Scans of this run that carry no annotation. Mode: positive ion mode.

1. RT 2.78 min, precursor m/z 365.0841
m/e: 123.0815; 139.0424; 143.0938; 153.0540; 163.1065; 179.0281; 191.0326; 191.0667; 205.0471; 305.0683; 333.0590; 334.0666; 348.0846; 365.0850
abundance: 0.06; 0.05; 0.05; 0.06; 0.05; 0.05; 0.06; 0.08; 0.07; 0.07; 0.46; 0.06; 0.05; 1.00

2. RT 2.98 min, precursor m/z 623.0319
m/e: 125.9916; 289.9449; 323.1120; 331.9550; 353.9502; 393.9714; 413.9772; 415.9721; 455.9906; 475.9905; 477.9911; 540.0081; 558.0168; 623.0309
abundance: 0.07; 0.09; 0.11; 0.14; 0.08; 0.15; 0.15; 0.09; 0.15; 0.18; 0.32; 1.00; 0.40; 0.98

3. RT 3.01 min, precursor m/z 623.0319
m/e: 311.1092; 321.1331; 331.9525; 365.0885; 393.9690; 413.9763; 415.9733; 455.9928; 475.9901; 477.9892; 540.0057; 541.0045; 558.0184; 623.0323
abundance: 0.06; 0.08; 0.11; 0.06; 0.15; 0.12; 0.12; 0.08; 0.17; 0.30; 0.87; 0.10; 0.27; 1.00

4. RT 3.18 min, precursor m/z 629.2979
m/e: 159.0902; 309.1270; 355.1306; 409.1807; 438.1964; 440.1934; 511.2356; 557.2385; 558.2404; 571.2516; 583.2877; 611.2866; 612.2805; 629.2962
abundance: 0.09; 0.05; 0.07; 0.06; 0.04; 0.05; 0.06; 0.13; 0.06; 0.05; 0.05; 0.21; 0.11; 1.00

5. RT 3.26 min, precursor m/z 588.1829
m/e: 181.0840; 195.0988; 265.1437; 267.1232; 301.1044; 302.1079; 307.1512; 309.1304; 309.1697; 311.1483; 323.1052; 324.1076; 466.1602; 526.1874
abundance: 0.10; 0.11; 0.11; 0.19; 1.00; 0.12; 0.11; 0.12; 0.08; 0.14; 0.10; 0.09; 0.12; 0.15

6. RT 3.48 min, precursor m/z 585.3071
m/e: 201.1012; 292.1150; 311.1428; 313.1563; 411.2187; 469.2572; 472.2209; 513.2501; 514.2510; 527.2636; 528.2730; 567.2983; 568.2887; 585.3066
abundance: 0.12; 0.09; 0.08; 0.09; 0.22; 0.17; 0.09; 0.85; 0.30; 0.17; 0.08; 0.19; 0.12; 1.00

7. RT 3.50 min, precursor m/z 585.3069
m/e: 159.0916; 201.1025; 311.1421; 313.1573; 383.1958; 411.2188; 469.2588; 513.2499; 514.2536; 527.2656; 528.2629; 567.2977; 568.2975; 585.3060
abundance: 0.11; 0.09; 0.09; 0.10; 0.09; 0.24; 0.17; 0.92; 0.33; 0.24; 0.10; 0.21; 0.08; 1.00

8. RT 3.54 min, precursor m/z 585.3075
m/e: 159.0909; 201.1032; 311.1386; 313.1562; 398.2080; 411.2183; 469.2615; 513.2498; 514.2523; 527.2639; 528.2574; 567.2989; 568.2922; 585.3085
abundance: 0.10; 0.09; 0.09; 0.11; 0.08; 0.19; 0.16; 0.77; 0.28; 0.18; 0.11; 0.18; 0.09; 1.00

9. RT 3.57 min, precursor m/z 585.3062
m/e: 159.0910; 201.1006; 287.1397; 313.1535; 341.1523; 383.1989; 411.2175; 469.2604; 513.2497; 514.2532; 527.2662; 567.3004; 568.2877; 585.3080
abundance: 0.10; 0.10; 0.07; 0.07; 0.08; 0.06; 0.11; 0.10; 0.57; 0.22; 0.16; 0.16; 0.13; 1.00

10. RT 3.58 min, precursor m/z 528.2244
m/e: 185.1070; 191.0554; 192.0640; 193.0700; 197.0782; 265.1420; 268.0970; 322.1273; 390.1918; 430.1501; 442.1452; 460.1613; 461.1641; 528.2247
abundance: 0.09; 0.12; 0.31; 0.21; 0.07; 0.08; 0.13; 0.21; 0.17; 0.11; 0.10; 1.00; 0.19; 0.73

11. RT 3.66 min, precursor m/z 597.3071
m/e: 201.1018; 255.1496; 279.1578; 299.1409; 325.1539; 341.1552; 525.2492; 526.2158; 526.2549; 527.2294; 579.2970; 580.2810; 595.2907; 597.3057
abundance: 0.22; 0.18; 0.14; 0.14; 0.19; 0.16; 0.93; 0.15; 0.37; 0.13; 0.16; 0.24; 0.33; 1.00

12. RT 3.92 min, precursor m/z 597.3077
m/e: 185.1057; 201.1066; 299.1378; 311.1443; 341.1548; 353.1515; 523.2322; 525.2512; 526.2536; 527.2540; 539.2640; 540.2661; 579.2989; 597.3097
abundance: 0.16; 0.06; 0.17; 0.05; 0.10; 0.06; 0.05; 1.00; 0.36; 0.05; 0.11; 0.06; 0.05; 0.45

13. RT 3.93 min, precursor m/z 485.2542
m/e: 123.0415; 198.1103; 255.1483; 272.0939; 297.1334; 340.1557; 368.1514; 385.2018; 386.2033; 395.1877; 413.1976; 414.2016; 415.2068; 485.2576
abundance: 0.02; 0.03; 0.05; 0.02; 0.02; 0.06; 0.02; 0.17; 0.03; 0.05; 1.00; 0.29; 0.05; 0.06

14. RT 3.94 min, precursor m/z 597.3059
m/e: 185.1078; 201.1019; 299.1386; 341.1531; 385.2036; 523.2357; 524.2408; 525.2496; 526.2528; 527.2573; 528.2680; 539.2656; 595.2903; 597.3096
abundance: 0.26; 0.10; 0.23; 0.09; 0.09; 0.25; 0.07; 1.00; 0.33; 0.09; 0.06; 0.12; 0.05; 0.42

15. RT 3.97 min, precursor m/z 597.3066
m/e: 185.1083; 299.1376; 343.1169; 385.2010; 481.2228; 523.2345; 524.2379; 525.2507; 526.2528; 527.2584; 539.2676; 540.2664; 595.2928; 597.3049
abundance: 0.24; 0.18; 0.13; 0.09; 0.06; 1.00; 0.34; 0.85; 0.27; 0.07; 0.08; 0.07; 0.21; 0.31

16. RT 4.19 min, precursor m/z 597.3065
m/e: 185.1077; 186.1099; 201.1036; 285.1098; 299.1389; 326.1626; 385.2032; 386.2057; 399.2223; 522.2213; 523.2286; 525.2489; 526.2521; 597.3088
abundance: 0.22; 0.06; 0.11; 0.08; 0.13; 0.09; 1.00; 0.25; 0.07; 0.13; 0.06; 0.68; 0.23; 0.41

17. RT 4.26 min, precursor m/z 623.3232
m/e: 95.0497; 159.0914; 253.1337; 299.1391; 369.1812; 449.2346; 477.9915; 540.0071; 551.2659; 552.2694; 553.2731; 558.0182; 565.2823; 623.3247
abundance: 0.10; 0.16; 0.08; 0.26; 0.09; 0.11; 0.07; 0.22; 1.00; 0.40; 0.08; 0.07; 0.11; 0.45

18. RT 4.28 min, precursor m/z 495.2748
m/e: 95.0482; 159.0919; 171.0908; 182.0959; 183.0915; 239.1541; 240.1582; 351.1845; 365.2008; 366.2032; 423.2192; 424.2206; 476.2716; 493.2965
abundance: 0.22; 0.38; 0.22; 0.18; 0.61; 1.00; 0.19; 0.22; 0.46; 0.21; 0.72; 0.26; 0.56; 0.42

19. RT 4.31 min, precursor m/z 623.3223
m/e: 95.0494; 159.0904; 253.1337; 299.1391; 393.9691; 415.9752; 449.2355; 475.9909; 477.9912; 540.0054; 551.2665; 552.2679; 558.0182; 623.3225
abundance: 0.09; 0.18; 0.11; 0.13; 0.11; 0.08; 0.09; 0.09; 0.19; 0.39; 1.00; 0.31; 0.15; 0.33

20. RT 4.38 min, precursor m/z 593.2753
m/e: 182.0835; 183.0917; 185.1077; 200.0944; 201.1012; 313.1577; 326.1634; 383.1880; 384.1939; 385.2017; 386.2015; 521.2224; 522.2205; 593.2792
abundance: 0.22; 0.21; 0.36; 0.29; 0.12; 0.32; 0.11; 0.12; 0.65; 1.00; 0.09; 0.23; 0.09; 0.29

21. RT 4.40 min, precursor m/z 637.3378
m/e: 159.0911; 185.1089; 253.1344; 287.1388; 381.1827; 471.2397; 563.2646; 564.2651; 565.2823; 566.2847; 579.2966; 580.2933; 635.3207; 637.3398
abundance: 0.21; 0.20; 0.19; 0.47; 0.14; 0.11; 0.35; 0.18; 1.00; 0.33; 0.27; 0.14; 0.17; 0.84

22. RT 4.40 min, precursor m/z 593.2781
m/e: 182.0840; 183.0912; 184.0966; 185.1081; 200.0952; 201.0991; 313.1570; 326.1660; 383.1873; 384.1939; 385.2019; 386.2057; 521.2179; 593.2762
abundance: 0.29; 0.13; 0.12; 0.39; 0.29; 0.13; 0.45; 0.12; 0.20; 0.70; 1.00; 0.17; 0.29; 0.36

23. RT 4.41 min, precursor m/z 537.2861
m/e: 97.0639; 123.0431; 159.0915; 181.0850; 183.0908; 185.1085; 198.1130; 255.1510; 281.1364; 326.1679; 465.2289; 466.2303; 479.2417; 537.2874
abundance: 0.07; 0.16; 0.09; 0.06; 0.07; 0.13; 0.11; 0.07; 0.08; 0.12; 1.00; 0.33; 0.12; 0.17

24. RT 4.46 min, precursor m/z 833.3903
m/e: 107.0866; 109.0629; 130.0651; 131.0680; 132.0796; 163.0743; 185.0724; 200.1068; 305.1268; 331.1807; 349.1898; 493.2497; 511.2605; 512.2655
abundance: 0.10; 0.14; 1.00; 0.13; 0.12; 0.21; 0.17; 0.11; 0.21; 0.13; 0.16; 0.13; 0.36; 0.09

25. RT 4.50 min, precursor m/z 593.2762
m/e: 123.0812; 181.0832; 182.0820; 183.0934; 185.1064; 200.0945; 201.1015; 313.1592; 383.1859; 384.1966; 385.2016; 386.2037; 521.2155; 593.2775
abundance: 0.12; 0.12; 0.19; 0.16; 0.34; 0.45; 0.14; 0.23; 0.15; 0.50; 1.00; 0.11; 0.32; 0.40

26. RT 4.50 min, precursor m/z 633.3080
m/e: 95.0483; 159.0910; 183.0915; 185.1065; 253.1324; 286.1299; 287.1384; 299.1385; 381.1829; 471.2383; 563.2682; 565.2806; 566.2803; 579.2988
abundance: 0.10; 0.14; 0.06; 0.20; 0.16; 0.06; 0.39; 0.08; 0.09; 0.09; 0.05; 1.00; 0.08; 0.32

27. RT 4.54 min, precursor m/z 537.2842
m/e: 95.0500; 255.1494; 326.1610; 337.2344; 343.1897; 371.1881; 372.1882; 437.2315; 438.2344; 447.2198; 465.2291; 466.2330; 467.2376; 537.2881
abundance: 0.07; 0.06; 0.04; 0.03; 0.03; 0.29; 0.09; 0.06; 0.04; 0.03; 1.00; 0.33; 0.09; 0.15

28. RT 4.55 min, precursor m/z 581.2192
m/e: 118.0651; 119.0721; 157.0761; 172.0397; 173.0707; 174.0736; 185.0703; 205.1008; 220.1119; 248.1078; 263.1185; 264.1210; 291.1136; 292.1161
abundance: 0.06; 0.08; 0.04; 0.03; 0.35; 0.03; 0.07; 0.03; 0.08; 0.04; 0.45; 0.09; 1.00; 0.18

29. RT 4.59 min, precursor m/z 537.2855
m/e: 95.0502; 183.0912; 255.1503; 326.1661; 343.1912; 371.1856; 372.1904; 437.2362; 438.2353; 465.2290; 466.2321; 467.2377; 519.2731; 537.2852
abundance: 0.05; 0.03; 0.05; 0.04; 0.04; 0.26; 0.06; 0.09; 0.04; 1.00; 0.34; 0.04; 0.03; 0.12

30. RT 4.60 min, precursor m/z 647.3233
m/e: 95.0491; 183.0923; 185.1074; 186.1104; 255.1489; 297.1233; 299.1390; 338.1658; 481.2242; 482.2270; 575.2656; 576.2687; 577.2749; 647.3234
abundance: 0.13; 0.04; 0.30; 0.05; 0.05; 0.04; 0.04; 0.06; 0.51; 0.19; 1.00; 0.40; 0.12; 0.57

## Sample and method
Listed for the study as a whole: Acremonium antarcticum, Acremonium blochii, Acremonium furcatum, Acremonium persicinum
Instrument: impact HD
Preparation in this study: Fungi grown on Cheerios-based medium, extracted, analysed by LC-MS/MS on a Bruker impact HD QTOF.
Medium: Cheerios-based medium
Method: LC-MS/MS, Bruker impact HD
Project: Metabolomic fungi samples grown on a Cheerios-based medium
